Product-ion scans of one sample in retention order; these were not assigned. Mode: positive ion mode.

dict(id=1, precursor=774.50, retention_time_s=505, MZ=np.array([759.3713, 759.8718, 770.3638, 770.8599, 771.3514, 705.8494, 714.8422, 760.3710, 735.3649, 726.3524, 759.2300, 758.2337, 649.2983, 763.3309, 758.3992, 760.8580, 715.3408, 706.3431, 706.8533, 753.4146, 757.8864, 767.8820]), relInt=np.array([100, 100, 61, 55, 53, 47, 47, 43, 41, 40, 37, 35, 34, 31, 29, 29, 29, 27, 26, 25, 22, 22]))

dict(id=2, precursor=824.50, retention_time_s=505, MZ=np.array([804.3665, 817.4109, 816.4157, 819.4028, 717.3633, 821.4201, 814.3842, 801.6783, 805.3752, 811.4289, 815.4292, 803.9394, 820.8377, 808.9322, 813.3642, 804.8950, 718.3466, 816.7853, 808.8193, 820.3957, 819.8327, 822.4020]), relInt=np.array([100, 98, 96, 84, 81, 79, 76, 75, 68, 63, 63, 61, 59, 54, 53, 51, 48, 47, 46, 44, 44, 44]))

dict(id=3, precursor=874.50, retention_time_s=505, MZ=np.array([864.4282, 861.4426, 871.4194, 863.4363, 861.9297, 870.4131, 863.9393, 860.4787, 853.8766, 870.9169, 862.4172, 855.4175, 865.4254, 860.9736, 854.3889, 855.1460, 854.8806, 869.4349, 856.8775, 870.1152, 865.8632, 872.4628]), relInt=np.array([100, 69, 68, 64, 63, 61, 48, 46, 46, 42, 40, 39, 38, 36, 32, 32, 28, 26, 25, 24, 24, 22]))

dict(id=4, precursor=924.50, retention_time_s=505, MZ=np.array([906.9315, 907.4372, 907.9360, 908.4359, 917.9204, 918.4231, 921.4403, 920.9254, 561.2480, 912.4519, 918.9304, 919.4433, 917.4182, 901.4081, 910.9960, 841.3757, 908.9434, 909.4315, 911.9602, 903.4297, 907.1981, 432.2070]), relInt=np.array([100, 100, 54, 32, 21, 19, 16, 15, 10, 9, 7, 7, 7, 6, 6, 6, 6, 5, 5, 5, 5, 5]))

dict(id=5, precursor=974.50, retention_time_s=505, MZ=np.array([963.4710, 963.9703, 964.4706, 962.9606, 957.9113, 968.4106, 957.4086, 958.4019, 965.4562, 969.4079, 958.8840, 960.4140, 965.9026, 956.3669, 968.8907, 964.9728, 960.9135, 951.9655, 971.4139, 959.4194, 972.9273, 972.1053]), relInt=np.array([100, 85, 50, 23, 21, 21, 20, 19, 18, 18, 17, 17, 15, 15, 13, 13, 12, 12, 11, 11, 10, 10]))

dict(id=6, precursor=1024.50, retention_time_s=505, MZ=np.array([1005.4790, 1021.9015, 1001.9175, 1006.8759, 1013.5049, 1020.4757, 1014.8572, 1002.9180, 1008.4147, 1003.2059, 1014.4539, 1015.5249, 1012.9042, 1008.2846, 1009.4302, 1002.4959, 1001.4476, 1020.9743, 1004.3887, 1022.7688, 1014.3789, 1004.5014]), relInt=np.array([100, 87, 86, 83, 81, 78, 78, 78, 72, 72, 67, 67, 67, 67, 67, 66, 64, 61, 59, 56, 56, 53]))

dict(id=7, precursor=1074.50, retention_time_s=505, MZ=np.array([1069.5854, 1055.4851, 1054.5105, 1068.9395, 1052.2455, 1068.3190, 1064.5415, 1056.0198, 1068.0012, 1063.5271, 1062.5417, 1053.0490, 1072.5090, 1056.7312, 1065.5044, 1064.9517, 1069.2732, 1047.4691, 1059.4106, 1059.8617, 1054.2559, 1071.4733]), relInt=np.array([100, 75, 65, 63, 62, 60, 60, 60, 58, 55, 55, 52, 50, 50, 48, 48, 45, 45, 45, 45, 42, 40]))

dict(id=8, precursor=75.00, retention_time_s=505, MZ=np.array([59.0520, 69.0451, 53.0036, 60.0499, 61.0417, 56.0513, 65.0398, 51.0235, 61.0272, 72.0800, 58.0284, 60.0820]), relInt=np.array([100, 23, 17, 10, 8, 7, 6, 6, 3, 3, 3, 3]))

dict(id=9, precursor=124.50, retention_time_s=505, MZ=np.array([118.0852, 58.0646, 59.0714, 59.0511, 73.0643, 65.0379, 117.0625, 70.0644, 114.0896, 104.1053, 119.0895, 121.0283, 91.0536, 72.0794, 77.0367, 93.0599, 89.0583, 116.0645, 55.0537, 122.0922, 90.0552, 80.0474]), relInt=np.array([100, 66, 20, 12, 9, 9, 8, 8, 8, 8, 8, 7, 7, 5, 5, 4, 4, 4, 4, 4, 3, 3]))

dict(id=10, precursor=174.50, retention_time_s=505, MZ=np.array([162.1095, 149.0237, 163.0377, 161.1053, 118.0857, 157.0945, 135.0426, 70.0647, 84.0798, 84.9580, 156.0775, 130.0838, 91.0531, 105.0693, 86.0952, 170.0932, 143.1169, 103.0423, 81.0703, 73.0651, 172.1055, 171.0881]), relInt=np.array([100, 68, 41, 37, 36, 35, 35, 35, 33, 29, 28, 26, 25, 23, 22, 22, 21, 21, 20, 19, 19, 19]))

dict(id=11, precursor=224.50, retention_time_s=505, MZ=np.array([149.0217, 205.1574, 159.0629, 203.0520, 217.1073, 165.0569, 206.1623, 220.1806, 158.1133, 128.0573, 129.0697, 140.9967, 77.0377, 221.1827, 177.1268, 133.0986, 112.8949, 177.0552, 161.0953, 121.0668, 195.1178, 211.1042]), relInt=np.array([100, 63, 41, 31, 27, 27, 25, 22, 22, 19, 19, 18, 17, 16, 16, 15, 15, 15, 15, 15, 14, 14]))

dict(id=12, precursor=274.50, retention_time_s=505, MZ=np.array([149.0246, 150.0277, 104.1091, 121.0300, 125.0007, 258.1130, 57.0713, 205.0897, 201.0485]), relInt=np.array([100, 10, 10, 7, 5, 5, 4, 4, 3]))

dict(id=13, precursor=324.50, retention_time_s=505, MZ=np.array([307.1171, 301.1467, 317.1170, 112.8952, 321.1351, 314.1728, 308.1160, 197.9267, 133.0863, 165.0754, 59.0588, 311.2004, 305.2740, 319.1584, 89.0583, 127.0770, 303.1820, 321.9015, 291.1665, 98.9816, 312.1560, 178.0515]), relInt=np.array([100, 69, 53, 39, 34, 33, 33, 28, 27, 26, 24, 24, 23, 22, 22, 21, 20, 19, 17, 17, 16, 15]))

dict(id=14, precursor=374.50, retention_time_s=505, MZ=np.array([149.0240, 355.2305, 355.0713, 203.0526, 369.2132, 371.2348, 267.0016, 112.8940, 356.2452, 351.2013, 335.2133, 133.0833, 351.9265, 359.1437, 129.0538, 356.0710, 354.1087, 350.1760, 281.0484, 370.2302, 341.0888, 371.1045]), relInt=np.array([100, 80, 73, 55, 38, 32, 32, 30, 25, 25, 24, 24, 23, 22, 22, 21, 21, 21, 20, 20, 20, 19]))

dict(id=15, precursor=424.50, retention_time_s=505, MZ=np.array([257.0820, 258.0831, 413.2361, 409.1857, 295.1035, 407.1696, 419.2281, 399.2630, 123.0437, 112.8960, 421.2406, 133.0854, 421.1533, 163.0367, 341.0201, 207.0306, 296.1042, 311.1989, 405.1663, 414.2618, 399.2300, 404.1728]), relInt=np.array([100, 19, 13, 9, 9, 8, 7, 7, 6, 6, 6, 6, 6, 6, 5, 5, 5, 5, 4, 4, 4, 4]))

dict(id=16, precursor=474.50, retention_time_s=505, MZ=np.array([445.1178, 471.0645, 341.0183, 429.0842, 451.1938, 221.0844, 453.3385, 445.1879, 369.1176, 257.0813, 258.0834, 455.0928, 453.2115, 430.0852, 446.1189, 295.1057, 147.0657, 448.1026, 452.2353, 431.0832, 465.1863, 454.3460]), relInt=np.array([100, 65, 64, 54, 48, 47, 41, 39, 34, 34, 31, 29, 27, 27, 26, 24, 23, 21, 21, 20, 20, 20]))

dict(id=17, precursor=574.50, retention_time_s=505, MZ=np.array([564.3594, 547.3347, 565.3607, 555.2359, 569.3085, 569.2510, 562.3356, 133.0855, 570.2465, 571.2681, 548.3248, 568.2169, 557.2272, 556.1772, 177.1115, 541.2835, 517.2653, 568.3078, 566.3535, 509.0309, 89.0605, 112.8974]), relInt=np.array([100, 47, 21, 19, 19, 17, 16, 16, 13, 12, 12, 11, 11, 10, 9, 8, 8, 8, 8, 7, 7, 7]))

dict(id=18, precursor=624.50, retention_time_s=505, MZ=np.array([610.1829, 611.1795, 608.3790, 355.0672, 612.1740, 604.3475, 591.3524, 356.0667, 605.3308, 587.3238, 281.0525, 613.2609, 357.0660, 615.2968, 609.3099, 221.0824, 617.2205, 267.0017, 609.3937, 613.1902, 614.1776, 267.9980]), relInt=np.array([100, 66, 54, 53, 45, 38, 27, 23, 23, 22, 20, 19, 19, 18, 16, 15, 15, 15, 14, 13, 12, 12]))

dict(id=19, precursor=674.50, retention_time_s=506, MZ=np.array([669.3076, 670.3141, 653.3237, 671.3074, 429.0823, 654.3218, 355.0733, 430.0845, 672.3157, 221.0838, 661.2341, 341.0180, 655.3135, 662.3497, 657.2128, 645.3282, 652.3012, 652.4017, 133.0833, 661.2697, 667.3162, 659.3173]), relInt=np.array([100, 26, 23, 16, 16, 10, 9, 9, 9, 7, 7, 7, 7, 7, 6, 6, 6, 5, 5, 5, 5, 5]))

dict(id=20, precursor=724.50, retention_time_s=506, MZ=np.array([702.3458, 703.0350, 708.6641, 703.3530, 717.3313, 702.6932, 713.3335, 647.3297, 714.3522, 715.3729, 709.3873, 708.3484, 710.3486, 711.9763, 721.8785, 716.0442, 701.3495, 700.4102, 716.3665, 717.8712, 718.8551, 112.8939]), relInt=np.array([100, 76, 66, 61, 59, 59, 54, 51, 49, 49, 49, 49, 47, 37, 34, 34, 34, 34, 32, 32, 30, 29]))

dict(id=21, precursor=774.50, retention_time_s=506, MZ=np.array([759.3676, 759.8739, 705.8434, 770.8588, 714.8494, 770.3715, 706.3396, 715.3329, 726.3494, 758.2244, 760.3790, 771.3524, 735.3608, 761.3672, 763.3510, 735.8611, 760.2207, 649.3116, 757.9049, 758.3918, 752.6401, 649.8042]), relInt=np.array([100, 59, 47, 38, 34, 31, 26, 25, 23, 20, 19, 18, 17, 16, 15, 15, 14, 14, 14, 14, 14, 13]))

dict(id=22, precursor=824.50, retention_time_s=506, MZ=np.array([819.3937, 812.4141, 810.3790, 821.3354, 806.3101, 814.4280, 817.8386, 820.4114, 803.4140, 805.8771, 804.3501, 675.2912, 809.4160, 816.0073, 804.4041, 812.9070, 810.7312, 588.3046]), relInt=np.array([100, 96, 79, 71, 71, 61, 56, 46, 46, 45, 43, 42, 41, 41, 41, 40, 40, 39]))

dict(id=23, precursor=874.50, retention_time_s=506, MZ=np.array([853.8784, 863.4144, 860.4517, 861.4346, 872.1680, 862.4262, 864.4146, 870.9163, 869.4778, 872.8623, 860.9678, 871.6945, 851.9715, 855.4032, 854.8629, 855.8871, 856.4846, 861.9096, 865.4363, 854.3804, 857.3828, 855.7721]), relInt=np.array([100, 99, 93, 85, 59, 54, 54, 51, 51, 50, 49, 45, 45, 45, 44, 39, 39, 34, 34, 34, 34, 32]))

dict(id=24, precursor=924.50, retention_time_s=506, MZ=np.array([907.4300, 906.9291, 907.9330, 908.4352, 918.4251, 917.9135, 921.4391, 918.9325, 561.2510, 919.4388, 900.8638, 903.4135, 861.8889, 908.9335, 909.4481, 922.0078, 432.2153, 841.8640, 916.4265, 907.7611, 917.4384, 906.4322]), relInt=np.array([100, 87, 56, 28, 23, 17, 14, 14, 12, 11, 9, 8, 8, 7, 7, 7, 7, 7, 6, 6, 6, 6]))

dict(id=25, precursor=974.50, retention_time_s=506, MZ=np.array([963.4695, 963.9742, 964.4688, 964.9802, 968.4172, 965.4615, 957.8989, 959.3920, 972.4246, 967.4952, 957.4294, 968.9105, 958.8702, 962.9932, 965.9070, 561.2469, 958.4161, 956.3821, 960.4775, 952.4678, 961.5009, 961.1440]), relInt=np.array([100, 97, 65, 27, 16, 14, 13, 10, 10, 10, 10, 9, 9, 8, 8, 8, 8, 8, 8, 7, 7, 7]))

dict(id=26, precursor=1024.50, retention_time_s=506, MZ=np.array([1019.4944, 1005.1448, 1007.8620, 1022.0238, 1009.3811, 1020.4962, 1001.4443, 1002.4792, 1002.9417, 1013.4107, 1010.4456, 1012.1453, 1003.4659, 1011.8638, 1007.1801, 1006.9501, 1016.0188, 1018.8612, 1001.3918, 1009.5020, 1017.8931, 1015.4733]), relInt=np.array([100, 79, 75, 57, 57, 55, 54, 53, 51, 49, 47, 45, 44, 44, 44, 43, 41, 41, 40, 39, 37, 37]))

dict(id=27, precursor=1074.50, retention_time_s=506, MZ=np.array([1064.4724, 1060.5331, 1067.5018, 1066.9122, 1056.4363, 1055.9758, 1052.8943, 1057.5061, 1065.0449, 1053.5038, 1032.8602, 1063.4877, 1071.7657, 1070.8043, 1066.5131, 1064.2339, 1063.8562, 1062.5168, 1051.4193, 1069.8677, 1061.5007, 1072.4738]), relInt=np.array([100, 87, 74, 63, 56, 56, 55, 53, 50, 49, 49, 47, 44, 43, 43, 43, 43, 43, 43, 41, 40, 38]))

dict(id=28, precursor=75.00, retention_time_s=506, MZ=np.array([59.0524, 69.0455, 61.0387, 60.0464, 53.0033, 58.0656, 60.0823]), relInt=np.array([100, 16, 15, 14, 11, 4, 4]))

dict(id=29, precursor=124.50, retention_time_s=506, MZ=np.array([118.0860, 58.0650, 59.0716, 121.0295, 65.0389, 119.0854, 77.0364, 70.0658, 59.0480, 122.0956, 91.0531, 95.0532, 104.1075, 115.0564, 114.0890, 58.0313, 120.0865, 116.0712, 84.9573, 55.0538, 109.0059, 93.0422]), relInt=np.array([100, 68, 25, 9, 8, 8, 6, 6, 6, 5, 5, 5, 4, 4, 4, 4, 3, 3, 3, 3, 3, 3]))

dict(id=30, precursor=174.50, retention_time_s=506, MZ=np.array([162.1113, 149.0225, 135.0436, 130.0846, 84.0798, 70.0646, 118.0867, 143.1181, 163.1196, 170.0956, 133.0662, 84.9593, 86.0963, 91.0534, 156.0763, 105.0688, 107.0475, 121.0275, 136.0468, 157.0924, 171.1026, 93.0577]), relInt=np.array([100, 87, 79, 68, 50, 46, 43, 40, 31, 31, 28, 28, 27, 25, 25, 25, 24, 24, 22, 22, 21, 21]))

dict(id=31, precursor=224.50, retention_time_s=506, MZ=np.array([205.1565, 149.0238, 203.0545, 165.0563, 222.1125, 219.1751, 158.1150, 93.0714, 159.0672, 129.0694, 86.0963, 145.1021, 217.1127, 121.0652, 204.1449, 158.0282, 140.9986, 220.1788, 91.0513, 206.1615, 157.0927, 219.0298]), relInt=np.array([100, 70, 54, 49, 27, 26, 26, 26, 24, 23, 22, 20, 20, 19, 18, 18, 17, 15, 15, 15, 15, 14]))

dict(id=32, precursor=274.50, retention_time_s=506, MZ=np.array([149.0244, 150.0277, 258.1101, 104.1065, 205.0888, 121.0279, 124.9997]), relInt=np.array([100, 11, 11, 8, 7, 4, 4]))

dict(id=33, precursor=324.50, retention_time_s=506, MZ=np.array([307.1182, 295.1810, 301.1439, 319.1632, 197.9275, 317.1251, 302.1538, 303.1873, 309.2038, 199.1673, 318.1459, 311.1518, 316.1822, 133.0834, 273.1161, 112.8960, 315.1442, 111.1209, 322.1511, 177.1162, 175.1019, 285.1397]), relInt=np.array([100, 52, 48, 44, 34, 34, 30, 29, 28, 24, 24, 21, 20, 20, 19, 18, 18, 18, 17, 17, 17, 15]))

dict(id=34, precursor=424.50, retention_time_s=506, MZ=np.array([257.0841, 409.1846, 399.2670, 258.0862, 413.2439, 407.1685, 395.2338, 416.2505, 221.0832, 421.1570, 400.2655, 207.0402, 283.1899, 404.2035, 123.0452, 417.1646, 133.0883, 281.0528, 295.1072, 421.2303, 255.0654, 379.2307]), relInt=np.array([100, 19, 19, 18, 17, 16, 11, 11, 10, 10, 10, 10, 10, 9, 9, 8, 8, 8, 8, 8, 8, 7]))

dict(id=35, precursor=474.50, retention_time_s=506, MZ=np.array([471.0708, 445.1239, 341.0189, 453.3471, 429.0959, 451.1914, 257.0818, 258.0834, 455.0947, 467.2114, 147.0659, 445.1931, 221.0833, 446.1296, 342.0161, 369.1284, 453.2101, 431.0874, 457.2715, 447.1205, 459.1753, 403.1901]), relInt=np.array([100, 82, 67, 63, 48, 44, 37, 36, 35, 34, 34, 33, 32, 29, 29, 29, 29, 28, 26, 25, 25, 22]))

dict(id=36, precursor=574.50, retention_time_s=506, MZ=np.array([564.3578, 548.3403, 547.3268, 569.2642, 565.3536, 569.3113, 551.2260, 556.1910, 557.2216, 555.2439, 564.2080, 133.0849, 568.2169, 233.0861, 554.2362, 411.1797, 221.0878, 553.2280, 561.2958, 566.3737, 112.8931, 177.1133]), relInt=np.array([100, 36, 35, 35, 26, 24, 22, 21, 20, 18, 16, 16, 16, 13, 12, 12, 11, 10, 9, 8, 7, 7]))

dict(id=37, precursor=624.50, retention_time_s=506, MZ=np.array([608.3837, 610.1774, 611.1805, 355.0676, 609.3928, 591.3511, 612.1765, 604.3604, 356.0718, 133.0859, 587.3156, 605.3336, 357.0624, 613.3419, 613.1797, 281.0532, 614.3309, 610.3864, 592.3607, 615.3453, 617.2313, 221.0824]), relInt=np.array([100, 83, 58, 46, 40, 30, 22, 18, 14, 14, 13, 13, 12, 11, 11, 10, 10, 9, 9, 9, 9, 9]))

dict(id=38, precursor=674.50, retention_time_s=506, MZ=np.array([669.3099, 670.3105, 653.3364, 671.3137, 654.3376, 430.0900, 429.0935, 662.3637, 672.3148, 655.3460, 667.3047, 341.0179, 663.3101, 659.3469, 660.3288, 656.3224, 665.9178, 659.2490, 657.1931, 615.2921, 656.2501, 662.8226]), relInt=np.array([100, 39, 17, 14, 12, 12, 9, 8, 8, 7, 7, 6, 5, 5, 5, 5, 4, 4, 4, 4, 4, 4]))

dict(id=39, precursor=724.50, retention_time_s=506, MZ=np.array([702.3632, 715.3368, 703.3621, 716.3659, 713.3452, 710.3550, 703.0288, 702.6959, 719.2927, 706.8800, 112.8955, 704.3587, 716.7245, 446.2499, 515.2925, 722.3633, 722.6156, 718.3903, 704.5932, 712.3531, 707.3941, 708.7244]), relInt=np.array([100, 56, 53, 47, 39, 39, 39, 37, 35, 34, 30, 29, 26, 25, 24, 23, 23, 23, 23, 22, 22, 20]))

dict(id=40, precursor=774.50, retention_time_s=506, MZ=np.array([759.8734, 759.3713, 705.8395, 770.3700, 760.3929, 726.8602, 714.8481, 770.8528, 759.2239, 706.3497, 715.8558, 758.3835, 735.3552, 763.0084, 757.3973, 715.3472, 758.2391, 707.3378, 760.8754, 762.3673, 706.8454, 760.2498]), relInt=np.array([100, 91, 56, 50, 45, 42, 39, 36, 35, 33, 33, 27, 25, 23, 23, 22, 22, 21, 20, 20, 19, 19]))

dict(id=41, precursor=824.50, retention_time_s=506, MZ=np.array([802.3615, 819.4073, 801.8598, 804.3716, 806.1251, 813.9069, 800.4421, 805.3666, 820.3810, 793.5485, 816.7036, 812.4491, 803.4112, 816.3232, 817.1668, 815.3853, 814.4156, 717.3636, 804.8728, 815.5714, 810.8206, 809.3505]), relInt=np.array([100, 99, 78, 76, 68, 60, 59, 56, 54, 54, 52, 52, 52, 48, 48, 48, 46, 45, 44, 42, 42, 42]))

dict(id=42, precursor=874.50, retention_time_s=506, MZ=np.array([863.4149, 861.9351, 861.4205, 860.4617, 860.9517, 852.4226, 868.8954, 856.8855, 871.4539, 855.3940, 864.4083, 853.8777, 856.3900, 857.3931, 853.4115, 865.4316, 872.2961, 860.1319, 858.8673, 870.4150, 852.9235, 872.4457]), relInt=np.array([100, 65, 64, 55, 49, 47, 43, 43, 42, 42, 38, 38, 37, 36, 35, 35, 33, 33, 33, 32, 32, 31]))

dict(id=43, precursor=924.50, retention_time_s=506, MZ=np.array([907.4313, 906.9301, 907.9287, 918.4278, 908.4257, 919.4224, 921.4211, 918.9244, 917.9252, 914.7904, 907.1311, 920.9552, 909.9567, 921.9551, 908.9606, 915.5424, 904.0110, 908.8749, 906.1303, 902.3427, 432.2066, 918.0654]), relInt=np.array([100, 89, 50, 18, 17, 15, 12, 12, 12, 11, 8, 7, 7, 6, 6, 6, 6, 5, 5, 5, 5, 5]))

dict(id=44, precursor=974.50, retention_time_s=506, MZ=np.array([963.4771, 963.9821, 964.4820, 964.9806, 968.9136, 965.4890, 957.4407, 968.3974, 957.9146, 960.3860, 953.4768, 962.9738, 971.4476, 955.4819, 969.4117, 959.4180, 956.8769, 970.4286, 962.3771, 958.4282, 968.4915, 963.8721]), relInt=np.array([100, 86, 53, 15, 13, 12, 12, 11, 11, 11, 10, 9, 8, 8, 7, 7, 7, 6, 6, 6, 6, 6]))

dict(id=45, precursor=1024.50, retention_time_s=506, MZ=np.array([1021.1253, 1003.4500, 1018.4708, 1019.0283, 1013.9711, 1008.4572, 1017.7952, 1007.8220, 1009.4658, 1006.4990, 1007.3900, 1009.3406, 1001.9091, 1002.4681, 1012.4170, 1015.9678, 1021.4833, 1011.4576, 1020.0145, 1003.9178, 971.4066, 1022.8056]), relInt=np.array([100, 72, 70, 62, 60, 56, 56, 56, 54, 54, 50, 50, 48, 48, 44, 44, 44, 44, 44, 44, 43, 42]))

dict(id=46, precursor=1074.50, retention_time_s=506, MZ=np.array([1069.9265, 1057.0498, 1054.0317, 1060.5146, 1055.4216, 1051.7535, 1042.9966, 1059.3864, 1053.0746, 1057.2684, 1065.9973, 1052.4969, 1056.0070, 1063.4370, 1055.1000, 1061.4105, 1059.1151, 1057.5132, 1056.5062, 1054.5204, 1051.0072, 1071.9980]), relInt=np.array([100, 66, 57, 55, 55, 54, 54, 52, 49, 49, 49, 49, 47, 44, 44, 44, 44, 44, 44, 44, 44, 41]))

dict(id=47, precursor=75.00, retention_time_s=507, MZ=np.array([59.0512, 69.0449, 61.0345, 53.0027, 60.0440, 56.0502, 58.0667, 72.0813, 60.0819, 53.0382]), relInt=np.array([100, 23, 10, 10, 10, 6, 5, 4, 4, 3]))

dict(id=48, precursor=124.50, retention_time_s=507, MZ=np.array([118.0866, 58.0655, 59.0726, 59.0504, 119.0892, 65.0394, 114.0919, 73.0651, 77.0376, 70.0667, 120.0829, 84.0465, 121.0292, 93.0385, 72.0818, 116.0740, 84.0810]), relInt=np.array([100, 60, 18, 13, 10, 6, 5, 4, 4, 4, 4, 4, 3, 3, 3, 3, 3]))

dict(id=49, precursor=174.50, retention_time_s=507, MZ=np.array([135.0453, 149.0243, 162.1138, 143.1213, 157.0936, 130.0869, 70.0654, 159.0622, 84.0814, 107.0512, 156.0438, 133.0680, 172.1091, 117.0700, 163.0449, 121.0759, 103.0443, 152.1467, 118.0855, 84.9597, 79.0555, 105.0676]), relInt=np.array([100, 82, 73, 60, 53, 52, 45, 41, 40, 37, 35, 34, 34, 33, 33, 33, 32, 32, 31, 31, 31, 30]))

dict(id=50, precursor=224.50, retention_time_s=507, MZ=np.array([205.1583, 149.0244, 203.0526, 219.1780, 159.0659, 165.0563, 130.0660, 93.0723, 220.1828, 111.1200, 121.0644, 222.1173, 215.0872, 129.0691, 178.1282, 117.0646, 158.1164, 91.0555, 177.0527, 217.1106, 149.1295, 135.1180]), relInt=np.array([100, 81, 79, 56, 45, 45, 32, 30, 29, 28, 27, 26, 25, 24, 23, 22, 20, 19, 19, 19, 19, 19]))

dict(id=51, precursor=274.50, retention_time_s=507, MZ=np.array([149.0224, 150.0250, 258.1078, 205.0834, 104.1048, 124.9980, 270.2795, 184.0721]), relInt=np.array([100, 13, 11, 8, 7, 3, 3, 3]))

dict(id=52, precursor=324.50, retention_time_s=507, MZ=np.array([301.1460, 197.9303, 307.1173, 199.1658, 319.1618, 314.1830, 303.1520, 112.8932, 89.0580, 303.1881, 302.1405, 59.0597, 223.0562, 317.2221, 311.2143, 305.1504, 98.9826, 317.1480, 308.1749, 165.0909, 287.1300, 307.2063]), relInt=np.array([100, 81, 72, 61, 60, 58, 57, 46, 46, 43, 43, 38, 38, 36, 36, 36, 35, 35, 32, 32, 28, 27]))

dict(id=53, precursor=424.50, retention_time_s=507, MZ=np.array([257.0824, 399.2606, 409.1889, 258.0869, 407.1745, 410.1868, 123.0435, 403.1203, 207.0300, 416.2918, 133.0856, 379.2272, 271.0616, 395.2308, 391.1706, 295.1094, 255.0686, 401.1191, 419.2453, 405.1924, 421.1517, 221.0846]), relInt=np.array([100, 17, 17, 16, 13, 8, 7, 7, 7, 6, 6, 6, 6, 6, 6, 6, 5, 5, 5, 5, 5, 5]))

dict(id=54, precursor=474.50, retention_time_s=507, MZ=np.array([445.1213, 471.0664, 341.0198, 429.0889, 451.1994, 453.3457, 257.0844, 453.2151, 207.0338, 446.1233, 258.0849, 455.0925, 281.0532, 467.2020, 430.1007, 221.0832, 369.1252, 447.1243, 448.1117, 431.0970, 472.0815, 147.0662]), relInt=np.array([100, 96, 88, 56, 47, 40, 38, 38, 35, 35, 33, 33, 33, 32, 29, 29, 27, 27, 27, 26, 26, 25]))

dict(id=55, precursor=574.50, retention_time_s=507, MZ=np.array([564.3558, 569.2747, 547.3197, 565.3621, 555.2294, 133.0843, 554.2950, 570.2706, 563.3046, 561.3261, 553.2935, 570.3205, 566.2526, 553.2203, 112.8951, 177.0528, 566.3602, 557.3357, 567.3823, 552.2863, 551.2140, 322.7189]), relInt=np.array([100, 80, 29, 22, 20, 19, 17, 17, 15, 14, 13, 12, 12, 11, 11, 11, 11, 11, 10, 10, 9, 8]))

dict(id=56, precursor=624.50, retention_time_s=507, MZ=np.array([608.3827, 610.1855, 611.1899, 591.3588, 355.0690, 612.1799, 609.3860, 613.1862, 613.3478, 133.0863, 604.3490, 356.0751, 610.3882, 605.3472, 281.0515, 592.3705, 357.0692, 587.3382, 221.0847, 608.2285, 177.1131, 617.3421]), relInt=np.array([100, 69, 45, 36, 35, 28, 24, 16, 14, 13, 12, 11, 11, 11, 11, 11, 10, 9, 9, 8, 7, 7]))

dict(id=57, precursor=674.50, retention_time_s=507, MZ=np.array([669.3090, 670.3097, 653.3351, 671.3214, 672.3364, 654.3489, 429.0921, 664.3579, 341.0251, 667.2972, 668.8298, 355.0755, 424.2249, 670.9433, 662.3702, 430.0881, 221.0846, 267.0069, 651.2744, 655.2727, 431.0960, 356.0761]), relInt=np.array([100, 39, 32, 26, 17, 13, 11, 11, 10, 9, 9, 8, 8, 8, 7, 7, 7, 7, 7, 7, 6, 6]))

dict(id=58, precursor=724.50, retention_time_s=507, MZ=np.array([703.3605, 713.3463, 711.3983, 704.3476, 716.3724, 710.9066, 702.3606, 713.8683, 702.6869, 707.0862, 717.3437, 714.3469, 437.2402, 708.3444, 706.3310, 710.3076, 718.3336, 721.8837, 717.0287, 703.6696, 707.8750, 722.3853]), relInt=np.array([100, 89, 78, 78, 72, 69, 67, 63, 62, 62, 56, 49, 49, 47, 44, 40, 36, 36, 36, 35, 33, 31]))

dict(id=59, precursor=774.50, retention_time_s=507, MZ=np.array([759.3687, 759.8699, 770.3661, 760.3737, 669.8135, 758.2270, 714.8485, 770.8719, 754.1050, 705.8472, 758.3804, 726.3589, 756.3578, 757.3227, 735.8600, 649.3035, 438.1972, 763.3690, 735.3463, 750.8589, 758.8723, 678.8163]), relInt=np.array([100, 69, 68, 49, 43, 38, 37, 37, 37, 35, 33, 26, 25, 24, 24, 24, 22, 21, 21, 20, 20, 19]))

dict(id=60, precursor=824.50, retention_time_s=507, MZ=np.array([804.3732, 820.4219, 812.4526, 717.3456, 811.3431, 809.3527, 822.4373, 809.8421, 517.2606, 805.4003, 812.9484, 808.6538, 807.3131, 802.2213, 803.3268, 822.7692, 812.3705, 819.3972, 814.4577, 821.3249]), relInt=np.array([100, 71, 71, 69, 62, 54, 48, 44, 43, 42, 42, 41, 41, 41, 40, 38, 38, 34, 33, 33]))

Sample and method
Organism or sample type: Homo sapiens
Instrument: TripleTOF 5600+
Sample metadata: clinical group: NASH without carcinoma; method: SWATH positive mode; material: serum
Title: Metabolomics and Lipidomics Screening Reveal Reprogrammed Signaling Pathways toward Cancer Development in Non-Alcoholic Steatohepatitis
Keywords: NASH, HCC, Cancer, Metabolomics
